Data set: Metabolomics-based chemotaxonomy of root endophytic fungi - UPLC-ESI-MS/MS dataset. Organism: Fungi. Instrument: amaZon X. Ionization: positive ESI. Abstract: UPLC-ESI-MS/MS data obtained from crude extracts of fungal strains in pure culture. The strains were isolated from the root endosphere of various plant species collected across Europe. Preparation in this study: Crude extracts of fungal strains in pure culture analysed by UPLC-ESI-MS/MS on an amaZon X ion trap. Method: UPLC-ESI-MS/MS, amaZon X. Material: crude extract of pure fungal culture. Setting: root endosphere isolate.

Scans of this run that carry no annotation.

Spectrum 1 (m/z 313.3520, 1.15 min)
117.107,41%;
123.114,76%;
136.075,53%;
174.022,62%;
175.147,60%;
186.147,37%;
257.225,100%;
274.866,36%;
280.215,58%;
289.741,38%;
294.039,76%;
295.742,59%;
296.083,44%;
298.901,40%

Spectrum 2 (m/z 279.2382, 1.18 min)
134.135,35%;
170.209,27%;
179.142,41%;
180.023,48%;
201.053,29%;
217.126,27%;
219.001,26%;
220.081,57%;
223.894,30%;
232.272,48%;
243.177,39%;
260.055,34%;
261.119,100%;
263.047,38%

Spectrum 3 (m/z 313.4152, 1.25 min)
109.057,73%;
139.086,70%;
167.147,33%;
220.272,66%;
221.145,32%;
226.116,31%;
239.122,100%;
240.022,42%;
243.084,32%;
251.043,40%;
269.146,27%;
279.022,40%;
295.178,42%;
296.111,35%

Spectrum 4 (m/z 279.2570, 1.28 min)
149.050,44%;
172.085,43%;
177.027,26%;
179.991,69%;
219.007,23%;
234.137,40%;
237.897,39%;
242.929,38%;
245.237,73%;
257.303,24%;
260.110,27%;
261.056,100%;
262.059,25%;
269.022,51%

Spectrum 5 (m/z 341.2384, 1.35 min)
109.053,59%;
121.147,38%;
157.206,34%;
173.163,36%;
180.084,100%;
209.053,58%;
220.991,37%;
285.307,62%;
286.147,37%;
294.053,34%;
295.960,58%;
323.963,52%;
324.288,55%;
337.272,39%

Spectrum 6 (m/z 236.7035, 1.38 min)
108.032,7%;
118.076,100%;
149.997,8%;
160.897,8%;
163.170,11%;
165.192,8%;
176.994,13%;
191.060,10%;
194.895,9%;
195.091,16%;
207.061,9%;
217.267,6%;
218.068,7%;
219.034,12%

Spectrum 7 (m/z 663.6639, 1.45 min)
343.210,8%;
495.232,31%;
496.336,18%;
551.288,57%;
551.622,7%;
552.238,24%;
554.016,7%;
601.767,10%;
607.288,100%;
607.966,10%;
608.293,53%;
609.128,8%;
616.710,12%;
617.773,12%

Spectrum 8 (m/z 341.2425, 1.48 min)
139.053,36%;
227.106,60%;
237.053,36%;
245.147,36%;
253.866,45%;
285.252,87%;
294.078,52%;
303.339,41%;
305.866,49%;
314.960,87%;
318.804,35%;
322.391,100%;
323.132,64%;
324.111,35%

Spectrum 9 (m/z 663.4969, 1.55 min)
493.741,5%;
495.299,22%;
497.178,6%;
549.219,6%;
551.255,57%;
552.234,30%;
600.893,5%;
606.945,12%;
607.291,100%;
607.532,16%;
608.299,47%;
615.808,8%;
646.560,5%;
646.930,8%

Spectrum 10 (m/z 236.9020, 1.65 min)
108.115,7%;
114.991,4%;
118.055,100%;
119.089,8%;
150.027,10%;
176.969,6%;
177.802,5%;
178.018,6%;
192.959,6%;
195.017,25%;
219.004,11%;
220.019,5%;
220.185,5%;
229.866,5%

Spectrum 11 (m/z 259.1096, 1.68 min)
159.139,62%;
174.039,100%;
179.959,22%;
183.146,29%;
185.960,31%;
191.241,26%;
194.930,21%;
200.044,26%;
213.179,14%;
216.022,32%;
235.834,19%;
236.897,26%;
239.919,28%;
241.829,34%

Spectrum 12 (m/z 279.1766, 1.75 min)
133.053,30%;
168.959,30%;
180.109,65%;
201.075,27%;
215.207,36%;
217.122,47%;
219.022,100%;
220.078,39%;
223.022,37%;
241.166,48%;
243.105,74%;
245.243,26%;
253.773,30%;
261.166,56%
